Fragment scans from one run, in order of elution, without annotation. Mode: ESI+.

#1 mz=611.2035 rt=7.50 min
576.506 100
356.070 28
340.292 26
311.258 25
313.273 22
339.288 22
314.275 19
355.069 17
312.262 17
337.272 15
338.277 14
575.504 13
594.519 9
221.083 5
281.051 5
266.998 4
282.053 4
401.984 3

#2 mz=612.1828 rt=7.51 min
612.184 100
577.510 38
357.067 20
576.505 11
355.069 10
313.270 9
340.294 8
356.071 8
314.276 8
339.286 8
312.262 7
338.277 5
341.296 5
311.257 5
315.279 4
221.085 3
281.053 3
337.273 3
595.522 3
402.985 3
283.050 3
268.997 2
266.999 2
579.126 2
417.035 2
222.084 2
223.081 2
268.002 1
282.052 1

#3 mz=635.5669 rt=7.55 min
313.273 100
314.278 90
618.515 79
600.509 54
362.279 22
287.238 19
288.239 17
361.274 16
270.231 9
269.225 9
203.178 7
189.164 3

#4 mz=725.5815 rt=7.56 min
665.459 100
609.395 21
664.453 17
553.334 9
608.392 8
552.332 5
497.274 5
496.268 5

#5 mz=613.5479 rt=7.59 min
578.510 100
613.545 80
315.280 24
314.278 22
339.278 21
338.279 14
316.282 12
340.283 11
313.273 10
576.512 6
577.515 6
337.270 5
596.540 3

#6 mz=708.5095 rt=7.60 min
708.510 100
663.451 49
607.389 24
551.323 15
495.268 9
439.197 2

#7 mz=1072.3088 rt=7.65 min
1072.306 100
355.069 13
371.101 13
1037.266 10
445.120 8
429.089 8
503.105 4
664.456 4
341.017 3
281.051 3
665.458 3
519.140 2
663.469 1
577.122 1
1021.246 1
267.002 1
221.086 1
297.083 1
223.064 1
667.174 1
663.434 1
415.032 1
682.488 1
681.472 1
815.204 1

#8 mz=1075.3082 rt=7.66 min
1075.305 100
685.432 30
1040.269 9
413.265 5
355.069 4
371.103 4
372.101 4
373.100 3
356.069 3
357.068 3
431.084 3
446.115 2
447.116 2
430.089 2
445.120 2
429.087 2
432.087 2
358.069 1
341.019 1
281.049 1
503.111 1
374.092 1
448.127 1

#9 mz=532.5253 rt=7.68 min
532.527 100
151.095 29
515.416 15
333.303 4
329.217 4
319.281 4
143.017 4
89.061 3
133.084 3
515.444 2
280.257 2
530.820 2
515.343 2
515.497 2
347.309 1
252.269 1
105.002 1

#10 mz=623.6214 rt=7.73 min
623.619 100
59.063 8
88.113 2
605.614 2
314.272 1
605.529 1
266.276 1
588.589 1
327.087 1
309.326 1

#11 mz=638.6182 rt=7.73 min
603.522 100
621.533 27
620.602 20
621.310 14
314.277 12
341.294 11
339.284 9
364.290 9
340.290 9
313.272 8
338.279 8
602.594 7
264.269 7
315.280 6
365.302 6
59.062 4
602.514 4
337.272 4
509.188 4

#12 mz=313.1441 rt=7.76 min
149.022 100
91.055 94
205.085 49
313.145 48
257.244 14
239.064 10
296.191 8
170.076 4

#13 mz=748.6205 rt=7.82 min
748.615 100
607.565 44
184.073 14

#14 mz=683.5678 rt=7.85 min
666.461 100
610.400 24
554.343 11
553.334 9
665.464 7
497.266 7
498.276 6
609.398 6
665.615 5
496.267 3

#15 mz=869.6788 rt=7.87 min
591.496 100
301.140 59
809.649 9
793.674 6
811.606 3

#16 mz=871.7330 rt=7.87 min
813.683 100
871.735 33
593.503 21
592.499 17
301.141 12
184.073 12
302.144 10
591.493 6
303.146 4

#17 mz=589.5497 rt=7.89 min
554.511 100
589.545 85
315.279 49
314.277 44
316.280 27
313.275 16
553.507 8
572.512 6
552.506 6
572.537 5

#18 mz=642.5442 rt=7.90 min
642.539 100
385.271 85
625.515 23
293.231 4
240.272 4
624.622 4
313.268 3

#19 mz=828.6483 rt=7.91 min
828.645 100
769.473 48
645.483 40
666.633 18
648.627 11
184.072 9
793.612 7
810.654 4
811.628 4
785.532 3
197.079 3
623.493 3
630.615 2
825.894 2
811.478 2
793.684 2
623.528 2
146.983 2

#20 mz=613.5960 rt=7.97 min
578.522 100
314.278 36
313.274 36
340.294 35
339.290 29
596.534 10

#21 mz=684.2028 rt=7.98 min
684.203 100
429.089 40
341.018 22
355.070 17
221.084 7
281.050 5
400.983 3
207.031 3
266.999 3
147.066 2
295.104 2
489.057 2

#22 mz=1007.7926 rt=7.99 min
617.507 100
1007.787 85
413.266 64
934.616 4

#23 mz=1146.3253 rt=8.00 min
1146.324 100
1111.287 13
355.069 12
371.100 12
429.088 10
445.120 9
503.106 4
281.050 3
341.017 3
519.138 2
577.128 1
266.997 1
221.084 1
297.082 1
889.229 1
651.148 1
1095.265 1
415.037 1

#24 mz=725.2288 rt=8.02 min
725.226 100
643.528 34
59.063 10
665.459 7
667.523 3
609.406 2
552.328 1
664.444 1
413.260 1
335.128 1
496.269 1

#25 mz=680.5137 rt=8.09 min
663.453 100
607.391 29
551.329 20
495.264 16
439.202 3

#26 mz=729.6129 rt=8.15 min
552.504 100
669.466 71
588.553 67
712.559 65
455.342 62
407.323 59
59.061 59
669.545 40
588.531 37
456.359 36
184.073 33
590.449 30
712.615 24
644.520 23
623.520 23
305.241 21
432.317 19
408.297 19
408.312 19
340.283 17
644.589 16
338.277 11

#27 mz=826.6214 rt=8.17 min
685.611 100
809.615 31
184.072 29
767.601 27
197.079 15
767.523 12
548.490 9
791.626 8
791.603 7
643.591 7
419.361 6
475.420 6
279.164 6
643.473 6
809.583 5
601.520 5
808.691 5
548.516 4
824.690 4
491.423 4
646.641 4

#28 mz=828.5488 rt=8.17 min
810.682 100
648.629 46
630.619 34
264.269 11
828.551 10
618.619 7
666.641 6
632.633 5

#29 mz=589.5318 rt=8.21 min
59.063 100
57.077 36

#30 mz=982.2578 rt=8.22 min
982.258 100
371.102 15
355.069 13
445.121 11
429.090 7
341.018 4
850.676 3
281.052 3
519.136 3
297.085 1
503.109 1
266.998 1
223.065 1
979.108 1
595.149 1

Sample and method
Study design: Tibialis anterior muscle from wild type mice and mdx/mTR mice, a model of muscular dystrophy, was profiled by metabolomics and shotgun lipidomics. The two genotype groups (6 mice each) are compared.
Sample: method: positive mode; run type: pooled QC
Project: Metabolomics Workbench ST000753 - GNPS - Comparison of the metabolome and lipidome of wild type and mdx/mTR mice
Accession: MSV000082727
